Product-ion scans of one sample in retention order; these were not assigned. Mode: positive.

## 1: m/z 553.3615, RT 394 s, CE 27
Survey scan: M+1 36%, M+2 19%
553.3626 100
288.9199 52
184.0718 50
409.7955 45
220.9331 41
375.6966 35
207.8884 33
314.6969 26
87.9451 26
102.0459 26

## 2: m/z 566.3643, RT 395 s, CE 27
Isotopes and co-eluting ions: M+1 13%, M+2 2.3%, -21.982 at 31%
566.3635 100
226.9497 3
548.3528 2
436.3005 1
158.9625 1

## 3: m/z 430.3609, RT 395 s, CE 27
158.9629 100
90.9760 49
166.0851 44
226.9491 38
120.0802 31
339.3434 20
322.3159 11
408.9871 9
409.0186 9
311.2923 8
219.1175 7
305.7951 7
103.9529 6

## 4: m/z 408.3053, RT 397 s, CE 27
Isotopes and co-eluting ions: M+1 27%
250.1759 100
81.0181 64
94.0258 32
178.1189 22
195.1211 19
164.1035 19
206.1501 18
221.1735 18
150.0879 17
89.0592 15
136.0722 14
192.1346 12
266.1706 12
133.0848 11

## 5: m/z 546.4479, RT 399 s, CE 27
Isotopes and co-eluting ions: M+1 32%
216.9215 100
95.0849 86
466.2929 73
337.2897 70
416.3182 68
223.2040 67
546.4431 63
528.3702 62
127.1194 61
296.9366 58
133.0999 58
107.0847 58
172.2101 51
76.0041 46

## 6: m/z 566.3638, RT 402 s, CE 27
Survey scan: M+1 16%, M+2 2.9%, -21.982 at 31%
566.3636 100
226.9497 5
548.3533 2
436.3013 1
158.9628 1
90.9760 1

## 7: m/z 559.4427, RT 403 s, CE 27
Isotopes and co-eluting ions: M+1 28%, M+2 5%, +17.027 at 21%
129.9467 100
129.9406 92
537.9821 88
387.1272 83
223.8770 79
86.0255 78
326.2986 74
94.9986 71

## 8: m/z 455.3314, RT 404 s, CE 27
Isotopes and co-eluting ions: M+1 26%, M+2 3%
455.3307 100
455.2560 1

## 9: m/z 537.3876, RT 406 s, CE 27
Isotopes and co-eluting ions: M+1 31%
463.3512 100
537.3873 35

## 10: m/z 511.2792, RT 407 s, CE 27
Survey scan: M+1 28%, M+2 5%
142.9375 100
133.0851 6
89.0593 6

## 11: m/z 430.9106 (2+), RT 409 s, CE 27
226.9497 100
158.9629 73
90.9761 34
173.4995 10
339.3425 7

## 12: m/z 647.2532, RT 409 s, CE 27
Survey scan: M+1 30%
164.9192 100
232.9061 71
437.2989 25
142.9376 19
459.3210 10
377.2793 9
511.2792 5
302.1837 4

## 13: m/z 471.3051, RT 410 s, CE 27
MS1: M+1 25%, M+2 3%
188.1270 100
471.3034 60
189.1300 53
393.4183 25
206.1370 18
120.0804 13
201.1003 13
107.0973 13
427.1479 12
80.9805 11
166.9923 11
98.8558 10
194.0879 10

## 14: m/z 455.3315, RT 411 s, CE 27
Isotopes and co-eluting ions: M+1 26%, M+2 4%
455.3308 100
455.4061 1
455.2559 1
455.2708 1
455.3908 1

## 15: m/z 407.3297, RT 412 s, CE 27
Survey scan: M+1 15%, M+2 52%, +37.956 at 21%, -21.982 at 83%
361.3243 100
407.3296 59
148.8470 6
339.1519 6
360.3209 5
148.8353 5
151.1103 5
361.2982 4

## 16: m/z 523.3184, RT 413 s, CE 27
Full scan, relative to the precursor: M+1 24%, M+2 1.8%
455.3308 100
184.0720 9
463.3503 7

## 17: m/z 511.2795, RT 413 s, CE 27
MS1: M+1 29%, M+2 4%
142.9375 100
89.0592 5

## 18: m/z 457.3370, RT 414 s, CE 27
457.3376 100
257.2649 48
227.1988 36
256.2615 36
228.2021 34
85.0279 16
398.3325 3
86.0312 3

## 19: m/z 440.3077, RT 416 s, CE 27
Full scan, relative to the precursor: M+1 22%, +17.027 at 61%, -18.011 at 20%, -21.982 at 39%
440.3078 100
173.1312 1
340.3178 1
109.1003 1
151.9758 1
223.1936 1
95.0849 1
125.0955 1

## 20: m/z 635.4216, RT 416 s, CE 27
635.4176 100
226.9501 12
617.4161 6
301.2139 5
339.1883 4
335.2160 4
341.2045 3
158.9630 3
357.1980 2
217.0798 2
302.2184 2
617.4637 2
409.9073 2
479.3068 2

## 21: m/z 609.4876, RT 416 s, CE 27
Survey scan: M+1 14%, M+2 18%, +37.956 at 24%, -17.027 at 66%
109.1003 100
95.0848 85
97.1005 77
278.2171 77
277.2138 73
81.0693 70
107.0849 69
148.8347 69
125.0952 67
460.3465 67
93.0692 66
538.4296 64
147.1158 64
148.8456 62

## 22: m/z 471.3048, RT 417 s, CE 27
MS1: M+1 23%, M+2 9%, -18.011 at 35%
188.1267 100
471.3049 77
189.1298 38
393.4181 30
311.1633 23
346.0435 20
329.1738 19
276.1333 19
369.9729 18
426.3893 18
366.6688 17
437.0290 17

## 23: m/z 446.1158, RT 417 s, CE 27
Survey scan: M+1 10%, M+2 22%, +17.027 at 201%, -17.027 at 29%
360.0260 100
359.0262 31
91.0569 26
342.0155 20
167.0544 20
149.0435 13
325.9843 9
343.9937 8
341.0156 7
168.0533 7
225.0413 6
92.0563 6
150.0430 5
226.0415 4

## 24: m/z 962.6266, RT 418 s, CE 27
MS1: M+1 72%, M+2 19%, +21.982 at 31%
184.0720 100
148.8411 8
148.8520 6
86.0957 4

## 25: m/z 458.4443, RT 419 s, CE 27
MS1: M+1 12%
458.4442 100
229.2340 17
256.2333 14
228.2304 11
257.2362 10
230.2372 9
255.2300 6
402.2250 4
257.2647 4
228.2025 4
258.2686 3
256.2615 2
227.1994 2
229.2064 2

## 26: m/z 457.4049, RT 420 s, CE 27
228.2305 100
229.2339 94
256.2333 90
255.2299 71
257.2649 24
227.1989 18
256.2607 18
228.2027 17
401.2210 17
457.4108 16
85.0279 5

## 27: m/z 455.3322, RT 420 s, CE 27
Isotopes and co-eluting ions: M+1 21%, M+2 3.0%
455.3308 100
455.4062 1
455.2558 1
455.3907 1
455.2708 1

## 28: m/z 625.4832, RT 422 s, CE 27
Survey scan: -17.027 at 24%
279.2299 100
81.0692 82
280.2328 81
95.0847 78
226.9498 71
148.8507 60
148.8407 59
337.9515 46
149.1312 45
109.1002 44
148.8302 42
277.2136 36
295.9044 35
97.1006 34

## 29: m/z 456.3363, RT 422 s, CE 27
228.2306 100
255.2301 82
256.2617 18
456.3372 17
227.1990 14
246.2410 4

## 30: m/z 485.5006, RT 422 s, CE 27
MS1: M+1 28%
256.2615 100
485.5006 14

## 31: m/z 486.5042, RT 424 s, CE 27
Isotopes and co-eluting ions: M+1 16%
257.2649 100
256.2615 93
486.5037 30
285.2966 4
228.2303 4

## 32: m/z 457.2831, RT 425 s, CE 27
229.2340 100
228.2305 98
256.2333 89
255.2299 70
401.2212 56
257.2650 19
256.2603 14
227.1989 14
228.2029 14
345.1592 6
457.2887 4

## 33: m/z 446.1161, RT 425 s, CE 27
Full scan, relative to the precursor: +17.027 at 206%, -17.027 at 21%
360.0261 100
359.0261 33
91.0569 29
149.0438 19
167.0542 19
342.0154 15
341.0156 7
343.9950 7
225.0411 7
325.9848 5
226.0404 5
133.0850 5
168.0530 4

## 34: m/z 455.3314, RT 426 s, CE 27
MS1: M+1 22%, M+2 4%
455.3308 100
455.2560 1
455.4054 1

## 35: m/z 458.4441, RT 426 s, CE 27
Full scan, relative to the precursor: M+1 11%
458.4442 100
229.2339 19
256.2333 15
228.2303 11
257.2364 10
230.2372 10
402.2243 9
255.2302 5
257.2640 3
228.2024 2
401.2214 2
229.2052 1
258.2683 1
256.2603 1

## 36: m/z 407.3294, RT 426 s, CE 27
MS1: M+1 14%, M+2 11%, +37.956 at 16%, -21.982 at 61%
361.3243 100
407.3302 60
360.3213 5
95.0848 4

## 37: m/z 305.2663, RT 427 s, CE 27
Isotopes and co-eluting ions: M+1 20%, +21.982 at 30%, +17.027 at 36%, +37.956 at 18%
89.0592 100
85.1008 13
90.9761 5
168.9987 4

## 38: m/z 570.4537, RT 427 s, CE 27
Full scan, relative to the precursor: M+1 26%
133.0851 100
89.0592 77
371.2252 48
177.1107 32
164.9195 30
148.8392 18
148.8504 12
148.8600 9
148.8293 8
415.2618 6
349.6671 6
358.7826 6
372.3406 6
154.0024 5

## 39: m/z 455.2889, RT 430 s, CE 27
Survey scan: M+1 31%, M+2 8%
173.5016 100

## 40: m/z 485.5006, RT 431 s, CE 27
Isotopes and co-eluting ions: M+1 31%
256.2615 100
485.5008 15
284.2923 7
228.2306 6

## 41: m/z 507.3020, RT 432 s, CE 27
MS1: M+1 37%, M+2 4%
439.3149 100
379.2942 89

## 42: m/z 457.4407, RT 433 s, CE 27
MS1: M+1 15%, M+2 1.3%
457.4413 100
200.1996 24
284.2645 22
201.2029 17
283.2611 13
229.2340 2
228.2305 2
256.2334 1
255.2299 1

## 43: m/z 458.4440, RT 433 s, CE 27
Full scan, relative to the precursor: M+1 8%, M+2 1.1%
458.4441 100
201.2028 18
284.2643 15
200.1994 15
285.2673 14
202.2059 7
283.2609 6
229.2340 1
256.2337 1
228.2304 1
257.2363 1
230.2369 1
219.2131 1

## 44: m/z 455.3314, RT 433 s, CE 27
455.3308 100

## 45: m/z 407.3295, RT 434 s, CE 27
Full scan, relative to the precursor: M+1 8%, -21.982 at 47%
361.3244 100
407.3298 60
109.1002 7
360.3211 5
123.1159 4
215.1776 4
95.0848 4
135.1158 4

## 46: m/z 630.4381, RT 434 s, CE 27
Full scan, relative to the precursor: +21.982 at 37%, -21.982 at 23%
630.4331 100
247.1287 89
248.1318 45
263.1238 36
317.2056 17
279.2296 17
264.1263 16
333.2000 12
318.2101 11
221.1130 11
195.0975 11
462.3230 10
261.1434 9
317.7670 8

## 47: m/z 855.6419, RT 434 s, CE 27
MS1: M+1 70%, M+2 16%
439.3150 100
379.2939 43
232.9055 5
405.9097 5
273.1722 4

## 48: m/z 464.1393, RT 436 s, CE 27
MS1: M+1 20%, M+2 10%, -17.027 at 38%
361.0231 100
431.0836 23
360.0260 17
359.0256 17
343.0130 15
91.0568 12
149.0436 9
167.0543 8

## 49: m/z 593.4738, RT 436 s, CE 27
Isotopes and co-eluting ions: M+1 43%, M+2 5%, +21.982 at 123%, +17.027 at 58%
164.9193 100
142.9375 16
575.4641 5
403.3549 5

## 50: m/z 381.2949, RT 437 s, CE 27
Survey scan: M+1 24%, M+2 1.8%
381.2946 100
381.3519 1

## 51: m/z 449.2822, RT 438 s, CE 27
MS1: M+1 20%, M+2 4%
381.2946 100
90.9761 37

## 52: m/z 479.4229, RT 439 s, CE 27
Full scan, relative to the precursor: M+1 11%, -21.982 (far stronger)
479.4229 100
200.1994 46
201.2028 35
229.2336 2
228.2305 2

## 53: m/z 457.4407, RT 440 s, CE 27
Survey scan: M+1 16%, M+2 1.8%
457.4412 100
200.1995 24
284.2644 23
201.2029 18
283.2610 13
228.2306 1
256.2336 1
229.2341 1

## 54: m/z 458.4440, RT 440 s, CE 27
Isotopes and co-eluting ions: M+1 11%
458.4442 100
201.2029 17
284.2643 16
200.1994 15
285.2674 15
202.2060 7
283.2611 5
229.2342 1
256.2340 1

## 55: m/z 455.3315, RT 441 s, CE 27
455.3309 100
226.2511 5
256.2614 3
289.0544 1
89.0590 1
306.2646 1
199.9202 1
168.0942 1
211.8400 1

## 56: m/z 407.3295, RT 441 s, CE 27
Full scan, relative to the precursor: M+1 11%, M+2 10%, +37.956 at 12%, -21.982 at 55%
361.3242 100
407.3293 58
123.1159 4

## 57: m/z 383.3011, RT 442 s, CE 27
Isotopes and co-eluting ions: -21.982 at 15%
383.3010 100
109.1003 21
81.0694 13
135.1156 8
282.3127 8
95.0848 7
116.0697 6
370.4009 6
109.0060 6
226.7926 6

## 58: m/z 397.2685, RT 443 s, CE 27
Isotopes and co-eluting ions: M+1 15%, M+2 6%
380.3866 100
183.0760 58
106.1434 56
128.0782 53

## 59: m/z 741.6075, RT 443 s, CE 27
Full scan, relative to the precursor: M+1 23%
382.2981 100
381.2946 66
383.3009 63
232.9059 9
164.9195 7
382.3249 7
440.3388 6

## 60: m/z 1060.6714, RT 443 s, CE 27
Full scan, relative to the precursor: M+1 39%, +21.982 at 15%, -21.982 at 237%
1060.6718 100
406.6607 19
1054.2119 15
101.0784 12
479.2524 12
150.0339 12
330.3358 12
82.1093 12
169.0025 12
289.3278 12
90.8756 12
122.0774 11

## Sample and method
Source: Helicoverpa armigera
Acquired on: Thermo Fusion Tribrid Orbitrap
Run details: medium: artificial diet; treatment: artificial diet (control); method: positive mode; time: late response (48 h); material: whole larvae; sample source: Late
Data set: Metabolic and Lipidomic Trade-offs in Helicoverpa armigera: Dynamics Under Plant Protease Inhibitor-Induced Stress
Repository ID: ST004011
